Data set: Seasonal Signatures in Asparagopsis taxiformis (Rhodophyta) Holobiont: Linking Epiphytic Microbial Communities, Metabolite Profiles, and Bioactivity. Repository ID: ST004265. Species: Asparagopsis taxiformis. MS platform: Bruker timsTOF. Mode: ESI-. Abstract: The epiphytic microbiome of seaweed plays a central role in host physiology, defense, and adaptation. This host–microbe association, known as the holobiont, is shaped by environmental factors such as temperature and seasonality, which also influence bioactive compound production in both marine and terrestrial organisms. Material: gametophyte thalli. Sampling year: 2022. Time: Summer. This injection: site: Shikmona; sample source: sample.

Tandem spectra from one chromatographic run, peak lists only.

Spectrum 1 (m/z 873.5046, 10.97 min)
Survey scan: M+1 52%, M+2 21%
114.9344 ... 6.3
116.9286 ... 100.0
117.9292 ... 7.9

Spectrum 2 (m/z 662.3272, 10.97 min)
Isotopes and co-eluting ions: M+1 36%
126.9048 ... 12.3
312.2852 ... 8.9
363.1832 ... 64.6
364.1848 ... 13.5
531.3753 ... 39.8
532.3773 ... 16.4
601.4504 ... 40.2
602.2823 ... 7.9
602.4536 ... 18.4
603.4493 ... 7.9
617.4828 ... 100.0
618.4839 ... 26.3
643.5712 ... 8.7

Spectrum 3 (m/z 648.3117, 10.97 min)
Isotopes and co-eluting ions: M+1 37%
116.9292 ... 94.7
126.9054 ... 100.0
131.0542 ... 58.6
255.9017 ... 50.7

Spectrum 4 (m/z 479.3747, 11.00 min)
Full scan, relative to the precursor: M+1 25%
384.3346 ... 100.0

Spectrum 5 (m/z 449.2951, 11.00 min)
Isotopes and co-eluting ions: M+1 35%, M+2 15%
363.1410 ... 7.1
363.1855 ... 100.0
364.1855 ... 33.9
365.1831 ... 7.2
433.2617 ... 54.6
434.2636 ... 30.4

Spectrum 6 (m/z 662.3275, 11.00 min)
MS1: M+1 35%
126.9055 ... 7.6
170.9667 ... 9.5
312.2909 ... 11.5
363.1890 ... 23.0
364.1885 ... 16.5
531.3719 ... 60.1
532.3647 ... 14.3
601.4501 ... 67.0
602.4459 ... 16.1
617.4793 ... 100.0
618.4877 ... 31.9

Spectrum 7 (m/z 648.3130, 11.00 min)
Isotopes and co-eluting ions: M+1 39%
112.9843 ... 100.0

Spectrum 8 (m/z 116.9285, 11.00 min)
100.9260 ... 50.7
116.9288 ... 100.0

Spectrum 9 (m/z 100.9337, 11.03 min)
100.9338 ... 100.0

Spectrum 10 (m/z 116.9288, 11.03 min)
100.9259 ... 40.3
116.9283 ... 100.0

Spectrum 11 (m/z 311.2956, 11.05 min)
126.9041 ... 2.8
311.2955 ... 100.0

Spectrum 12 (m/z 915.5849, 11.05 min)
116.9275 ... 5.5
126.9045 ... 25.5
134.8976 ... 4.6
365.2451 ... 4.9
389.2277 ... 3.4
607.3915 ... 4.2
913.5815 ... 5.7
915.5970 ... 100.0

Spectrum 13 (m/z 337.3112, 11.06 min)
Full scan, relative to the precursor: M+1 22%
336.3244 ... 12.9
337.2923 ... 14.9
337.3114 ... 100.0

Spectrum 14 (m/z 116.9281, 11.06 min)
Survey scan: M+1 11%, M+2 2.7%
100.1296 ... 0.9
100.9258 ... 38.5
116.9284 ... 100.0

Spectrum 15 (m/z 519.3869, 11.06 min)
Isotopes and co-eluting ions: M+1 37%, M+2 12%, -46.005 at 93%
126.9058 ... 5.4
219.0912 ... 5.1
473.3846 ... 100.0
474.3913 ... 34.1
475.3945 ... 6.9

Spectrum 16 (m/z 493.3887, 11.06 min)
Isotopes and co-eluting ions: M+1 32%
116.9286 ... 18.7
363.1847 ... 72.7
433.2615 ... 100.0

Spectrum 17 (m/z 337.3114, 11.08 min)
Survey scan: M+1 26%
337.3120 ... 100.0

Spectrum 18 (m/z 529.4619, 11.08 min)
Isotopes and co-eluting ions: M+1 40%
528.4445 ... 9.9
529.4621 ... 100.0
529.5064 ... 7.1

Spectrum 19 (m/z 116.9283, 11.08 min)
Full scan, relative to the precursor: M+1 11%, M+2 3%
100.0479 ... 0.7
100.9262 ... 26.8
116.9284 ... 100.0

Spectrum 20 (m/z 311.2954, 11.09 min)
126.9030 ... 6.5
311.2959 ... 100.0

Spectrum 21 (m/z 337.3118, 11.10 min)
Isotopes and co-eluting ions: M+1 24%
241.2182 ... 7.3
337.3121 ... 100.0

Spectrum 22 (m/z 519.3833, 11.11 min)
126.9055 ... 7.4
163.0799 ... 7.4
457.3517 ... 6.2
473.3840 ... 100.0
474.3877 ... 52.2
475.3894 ... 8.3

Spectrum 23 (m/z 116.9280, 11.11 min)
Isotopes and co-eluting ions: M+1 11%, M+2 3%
100.9255 ... 38.9
116.9284 ... 100.0

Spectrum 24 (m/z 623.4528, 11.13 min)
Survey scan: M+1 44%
126.9053 ... 60.4
135.0446 ... 89.3
237.1503 ... 82.6
265.1751 ... 25.5
265.1839 ... 32.9
319.1918 ... 100.0
363.1815 ... 30.9
367.2809 ... 28.9
367.2898 ... 30.9
368.2923 ... 27.5
449.3280 ... 40.3
450.3320 ... 38.3
493.3160 ... 53.7
494.3193 ... 28.9
623.4460 ... 59.1

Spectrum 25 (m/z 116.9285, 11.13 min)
100.9260 ... 39.4
116.9284 ... 100.0

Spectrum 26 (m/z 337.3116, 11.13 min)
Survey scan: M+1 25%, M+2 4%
337.3131 ... 100.0
337.3323 ... 12.9

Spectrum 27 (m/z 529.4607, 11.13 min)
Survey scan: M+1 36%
185.0595 ... 15.7
529.4604 ... 100.0

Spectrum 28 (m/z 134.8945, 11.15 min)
100.9264 ... 13.8
134.8942 ... 100.0

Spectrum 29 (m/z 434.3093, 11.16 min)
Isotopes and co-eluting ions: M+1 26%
312.2923 ... 100.0
337.3128 ... 96.3
338.3170 ... 74.1

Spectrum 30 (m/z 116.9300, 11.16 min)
100.9260 ... 34.9
116.9287 ... 100.0
